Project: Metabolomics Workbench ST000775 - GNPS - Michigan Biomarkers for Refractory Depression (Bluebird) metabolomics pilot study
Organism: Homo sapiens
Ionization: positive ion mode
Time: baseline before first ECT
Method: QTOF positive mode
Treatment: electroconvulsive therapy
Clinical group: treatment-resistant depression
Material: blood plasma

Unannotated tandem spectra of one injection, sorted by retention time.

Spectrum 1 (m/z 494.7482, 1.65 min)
184.0713 (29), 229.0063 (100), 343.2961 (15), 365.1880 (20), 375.1873 (15), 379.0998 (36), 412.3474 (21), 421.2433 (16), 435.1626 (76), 435.1866 (39), 459.3575 (21), 476.3824 (54), 477.2055 (23), 477.3623 (56)

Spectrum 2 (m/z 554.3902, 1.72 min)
104.1082 (4), 184.0740 (15), 478.3279 (8), 496.3396 (100), 554.3908 (10)

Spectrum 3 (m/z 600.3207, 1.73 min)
59.0643 (3), 104.1074 (5), 346.0298 (2), 415.2300 (4), 437.2048 (26), 459.2466 (38), 497.3481 (3), 518.3220 (100), 538.2828 (3), 540.3057 (11), 547.4262 (2), 583.4224 (3), 583.4375 (2), 600.3252 (71)

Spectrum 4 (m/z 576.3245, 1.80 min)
100.1122 (10), 147.0206 (2), 165.0297 (5), 183.0424 (13), 229.0023 (39), 379.1079 (12), 435.1689 (99), 459.2359 (3), 477.2159 (100), 496.4176 (3), 518.3259 (7), 558.4743 (3), 559.3951 (9), 576.3193 (93)

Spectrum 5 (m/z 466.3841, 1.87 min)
175.1481 (10), 189.1615 (9), 225.1715 (7), 279.2371 (17), 319.2616 (8), 371.3264 (9), 385.3400 (7), 389.3406 (38), 395.3317 (14), 403.3589 (83), 413.3398 (82), 431.3517 (100), 449.3599 (83), 466.3881 (53)

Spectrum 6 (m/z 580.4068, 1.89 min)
104.1079 (2), 184.0733 (13), 504.3459 (7), 522.3539 (100), 580.4044 (14)

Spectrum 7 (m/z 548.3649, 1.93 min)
86.0983 (1), 104.1083 (5), 124.9986 (1), 184.0726 (27), 195.0378 (2), 407.3070 (1), 444.3233 (2), 488.0364 (1), 488.1849 (1), 488.3178 (3), 489.2371 (11), 495.3793 (1), 530.3632 (6), 548.3685 (100)

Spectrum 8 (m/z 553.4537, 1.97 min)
59.0625 (31), 279.2328 (3), 436.1719 (2), 493.1632 (10), 493.1923 (4), 493.3183 (15), 493.3695 (3), 494.4664 (3), 497.0829 (9), 500.3959 (2), 518.4044 (3), 535.3757 (2), 536.4146 (2), 553.4533 (100)

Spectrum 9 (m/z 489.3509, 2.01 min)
195.0424 (4), 209.1328 (6), 237.0893 (7), 294.9967 (12), 303.2393 (2), 385.2691 (5), 429.0173 (2), 431.3075 (25), 431.3253 (10), 471.4225 (4), 489.3532 (100)

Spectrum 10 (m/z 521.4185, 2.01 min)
184.0718 (16), 195.0385 (9), 213.0504 (15), 259.0118 (16), 401.1993 (100), 461.2148 (19), 465.1729 (30), 465.1954 (12), 467.3707 (13), 467.3876 (14), 485.4109 (11), 503.4051 (92), 510.3597 (13), 521.4191 (80)

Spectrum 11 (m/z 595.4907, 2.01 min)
184.0759 (13), 314.9992 (6), 401.1931 (73), 405.3775 (8), 435.3282 (7), 457.1534 (11), 457.3564 (6), 496.3306 (9), 535.2043 (100), 559.4682 (23), 560.4719 (14), 560.4990 (6), 577.4673 (33), 577.4910 (11)

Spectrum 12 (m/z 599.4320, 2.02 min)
59.0618 (9), 217.0166 (2), 219.1758 (2), 319.1935 (100), 337.2072 (6), 346.1957 (2), 435.1736 (2), 470.2231 (2), 512.3815 (4), 526.2876 (3), 539.1790 (2), 539.3527 (4), 582.3642 (5), 599.4373 (65)

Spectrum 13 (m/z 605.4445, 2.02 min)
195.0331 (2), 195.0436 (2), 217.0181 (33), 217.0404 (3), 325.2117 (100), 411.0182 (5), 411.0432 (27), 411.3515 (2), 434.2511 (4), 485.2691 (2), 509.2800 (3), 509.3083 (2), 545.2636 (6), 587.4047 (2)

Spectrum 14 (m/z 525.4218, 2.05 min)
59.0624 (8), 184.0718 (27), 185.0780 (31), 186.0792 (10), 195.0222 (11), 195.0456 (52), 266.2077 (12), 273.0090 (12), 331.2197 (27), 465.1808 (100), 471.4118 (11), 473.2644 (27), 507.3507 (11), 525.4151 (64)

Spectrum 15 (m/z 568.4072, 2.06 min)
104.1072 (4), 184.0737 (16), 492.3430 (6), 510.3554 (100), 568.4070 (13)

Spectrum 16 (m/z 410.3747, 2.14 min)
59.0629 (38), 113.1320 (2), 115.0756 (3), 149.0229 (49), 167.0351 (5), 261.1531 (3), 279.1615 (4), 322.2461 (2), 369.2184 (2), 375.2537 (3), 375.3268 (3), 393.2288 (16), 393.3311 (3), 410.3747 (100)

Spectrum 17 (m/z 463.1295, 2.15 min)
59.0645 (24), 207.0283 (26), 223.0636 (89), 281.0539 (100), 297.0834 (80), 355.0739 (36), 359.1882 (46), 371.0994 (20), 376.2556 (31), 430.0898 (42), 446.1060 (29), 446.1250 (37), 446.1371 (24), 463.1295 (48)

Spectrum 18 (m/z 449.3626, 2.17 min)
59.0618 (12), 116.9701 (15), 123.1163 (5), 134.9835 (8), 195.0356 (74), 385.3416 (7), 389.1991 (9), 389.3360 (5), 393.0886 (5), 403.3564 (48), 413.3468 (38), 431.0396 (6), 431.3502 (59), 449.3583 (100)

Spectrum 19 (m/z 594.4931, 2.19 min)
145.1240 (10), 184.0743 (22), 279.2305 (6), 456.1398 (7), 478.1218 (9), 497.0696 (11), 512.2026 (21), 534.3471 (7), 541.4658 (20), 558.4689 (6), 559.4719 (100), 576.4816 (8), 577.4706 (32), 594.4943 (78)

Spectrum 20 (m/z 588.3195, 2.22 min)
83.0865 (1), 100.1126 (17), 245.0002 (1), 281.2440 (1), 321.0280 (2), 377.0901 (5), 431.7882 (1), 433.1523 (37), 489.2123 (1), 532.2728 (1), 586.4655 (1), 588.3207 (100)

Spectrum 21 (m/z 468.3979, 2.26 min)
133.0843 (9), 163.1470 (5), 177.1117 (8), 283.1772 (38), 317.2803 (6), 387.3614 (5), 391.3610 (22), 397.3420 (14), 405.3763 (30), 415.3540 (99), 433.3710 (100), 450.3663 (13), 451.3634 (20), 451.3795 (34)

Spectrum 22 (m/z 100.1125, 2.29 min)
53.0106 (3), 53.0410 (4), 55.0570 (100), 83.0874 (68), 100.1143 (56)

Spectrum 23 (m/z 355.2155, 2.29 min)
98.9729 (2), 294.2547 (2), 295.1943 (100), 296.1912 (2), 313.2037 (13), 355.2183 (10)

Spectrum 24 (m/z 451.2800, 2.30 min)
59.0634 (47), 195.0355 (20), 295.1941 (40), 304.8685 (16), 313.2020 (9), 330.9144 (5), 335.2997 (7), 355.2426 (10), 405.3789 (23), 433.3734 (8), 434.1265 (12), 434.1537 (28), 434.2113 (8), 451.2761 (100)

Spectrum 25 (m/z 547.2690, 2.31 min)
59.0627 (12), 146.9812 (8), 232.9838 (4), 324.9044 (3), 341.3100 (4), 342.3088 (10), 427.0121 (16), 445.0206 (3), 487.0316 (7), 487.2812 (6), 487.3141 (3), 488.2804 (30), 489.2185 (3), 547.2650 (100)

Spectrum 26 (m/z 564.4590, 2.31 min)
283.1821 (5), 284.1891 (5), 340.2570 (12), 379.2950 (5), 397.3092 (21), 415.3200 (16), 433.3307 (31), 493.4035 (11), 504.1979 (16), 505.2539 (13), 506.3593 (7), 511.4152 (15), 529.4279 (65), 547.4357 (100)

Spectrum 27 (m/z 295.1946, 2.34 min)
56.9743 (1), 71.9529 (1), 110.9776 (1), 116.9692 (10), 117.9742 (1), 134.9789 (2), 139.0990 (1), 152.9852 (1), 158.0547 (1), 195.0374 (17), 196.0366 (5), 237.0836 (10), 277.2185 (1), 295.1936 (100)

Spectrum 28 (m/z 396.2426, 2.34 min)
55.0585 (2), 101.0588 (3), 119.0689 (2), 149.0225 (35), 249.0768 (6), 261.1478 (5), 295.1938 (100), 313.2069 (16), 336.2202 (2), 355.2159 (12), 355.2569 (2), 373.2265 (3), 379.2069 (11), 379.2307 (4)

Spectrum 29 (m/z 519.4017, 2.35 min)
238.1580 (3), 239.1594 (10), 295.1942 (12), 303.2265 (4), 389.3318 (2), 405.3141 (3), 459.1984 (22), 459.2365 (2), 460.2451 (3), 460.2603 (3), 502.2146 (5), 502.2445 (3), 517.6791 (2), 519.4050 (100)

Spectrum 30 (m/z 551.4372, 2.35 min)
59.0629 (10), 184.0727 (8), 232.9821 (5), 295.1945 (97), 313.2061 (11), 357.1979 (3), 413.3253 (4), 431.1572 (3), 471.3557 (3), 489.2068 (3), 491.2253 (15), 491.3305 (5), 533.4479 (5), 551.4350 (100)
